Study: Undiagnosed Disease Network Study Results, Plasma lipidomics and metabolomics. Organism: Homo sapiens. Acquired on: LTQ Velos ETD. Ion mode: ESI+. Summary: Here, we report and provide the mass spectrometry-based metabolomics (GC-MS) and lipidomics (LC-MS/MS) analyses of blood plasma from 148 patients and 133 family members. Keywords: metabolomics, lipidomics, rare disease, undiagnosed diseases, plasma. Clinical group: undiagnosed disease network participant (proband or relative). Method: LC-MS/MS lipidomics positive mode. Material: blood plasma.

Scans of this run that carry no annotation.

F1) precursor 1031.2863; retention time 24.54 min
masses: [341.2764, 450.2818, 574.6155, 716.4507, 722.5094, 751.4927, 839.8496, 884.9172, 934.8982, 972.4114, 973.7407, 974.7210, 999.7232, 1014.7155]
heights: [23.5, 33.2, 20.5, 23.7, 29.0, 25.6, 20.6, 25.7, 39.5, 45.5, 22.7, 34.1, 23.7, 100.0]

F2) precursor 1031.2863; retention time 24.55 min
masses: [602.3797, 704.3353, 940.5422, 945.9171, 946.7858, 971.1956, 972.7231, 982.1441, 985.0977, 988.5938, 1000.7569, 1001.8636, 1012.6827, 1013.7793]
heights: [38.3, 36.5, 51.3, 45.4, 36.2, 84.6, 42.3, 36.7, 72.3, 51.0, 80.9, 42.3, 81.4, 100.0]

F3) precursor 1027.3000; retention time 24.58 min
masses: [246.3032, 269.7271, 337.9521, 392.3412]
heights: [93.7, 89.4, 86.9, 100.0]

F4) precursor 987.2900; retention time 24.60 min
masses: [281.0185, 281.9475, 282.9130, 283.9342, 356.9708, 357.9813, 430.9693, 432.0012, 432.9988, 434.0742, 505.0236, 506.0184, 507.0250, 507.9921]
heights: [41.0, 48.0, 72.6, 41.9, 57.6, 41.5, 67.7, 100.0, 83.6, 58.1, 38.7, 64.0, 67.6, 66.1]

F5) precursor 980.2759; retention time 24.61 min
masses: [147.0655, 149.0448, 207.0320, 221.0842, 225.0427, 239.0945, 281.0511, 285.0097, 299.0616, 341.0175, 355.0695, 359.0284, 415.0359, 429.0877]
heights: [20.3, 71.6, 18.7, 84.4, 56.6, 23.7, 100.0, 27.8, 61.9, 97.2, 81.6, 66.1, 46.0, 25.8]

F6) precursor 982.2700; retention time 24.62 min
masses: [281.0571, 281.9924, 283.0969, 341.0010, 342.9396, 355.0433, 356.0792, 357.0777, 429.0349, 430.1033, 431.0260, 503.0157, 504.0825, 505.0203]
heights: [100.0, 32.8, 28.1, 38.2, 21.5, 62.2, 20.3, 28.0, 85.5, 39.4, 64.3, 54.2, 46.7, 78.8]

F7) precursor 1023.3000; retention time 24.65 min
masses: [539.1586, 602.4946, 733.4354, 768.7111, 815.8046, 887.2920, 933.9830, 938.3536, 962.0435, 963.1890, 980.1038, 987.7395, 1004.7808, 1006.8139]
heights: [26.7, 34.9, 26.4, 40.2, 23.0, 23.8, 30.5, 100.0, 24.9, 31.4, 30.3, 58.9, 88.7, 37.5]

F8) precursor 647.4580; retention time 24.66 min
masses: [279.2698, 347.2557, 385.1690, 441.2509, 591.3559, 628.5592, 629.6066, 647.4494]
heights: [3.0, 7.3, 12.0, 100.0, 35.9, 9.7, 14.6, 100.0]

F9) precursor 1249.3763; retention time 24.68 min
masses: [163.0609, 207.0687, 223.0630, 237.0793, 238.0799, 239.0749, 311.0984, 701.2728, 846.1923, 958.8340]
heights: [4.3, 5.4, 13.9, 100.0, 20.5, 13.6, 4.6, 3.1, 3.3, 3.2]

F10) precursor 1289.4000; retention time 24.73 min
masses: [582.1953, 826.6451, 909.9547, 1006.6084, 1015.9507, 1030.8654, 1144.9093, 1195.8992, 1218.1628, 1229.2758, 1241.7144, 1252.0795, 1254.8130, 1271.9969]
heights: [100.0, 31.1, 26.0, 44.6, 70.2, 40.1, 37.1, 17.8, 23.6, 39.4, 47.8, 29.7, 31.2, 42.0]

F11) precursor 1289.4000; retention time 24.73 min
masses: [616.5877, 813.8679, 954.7806, 973.7825, 1009.1857, 1036.5258, 1117.1036, 1204.8263, 1228.0635, 1229.4227, 1236.9352, 1243.3943, 1270.8502, 1271.5474]
heights: [39.5, 64.3, 71.2, 49.8, 49.0, 49.9, 67.8, 60.4, 46.4, 40.8, 35.8, 61.4, 100.0, 79.8]

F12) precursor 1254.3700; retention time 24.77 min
masses: [981.3580, 982.4436, 1203.1548, 1204.3195, 1205.2426]
heights: [3.2, 3.8, 3.6, 18.1, 100.0]
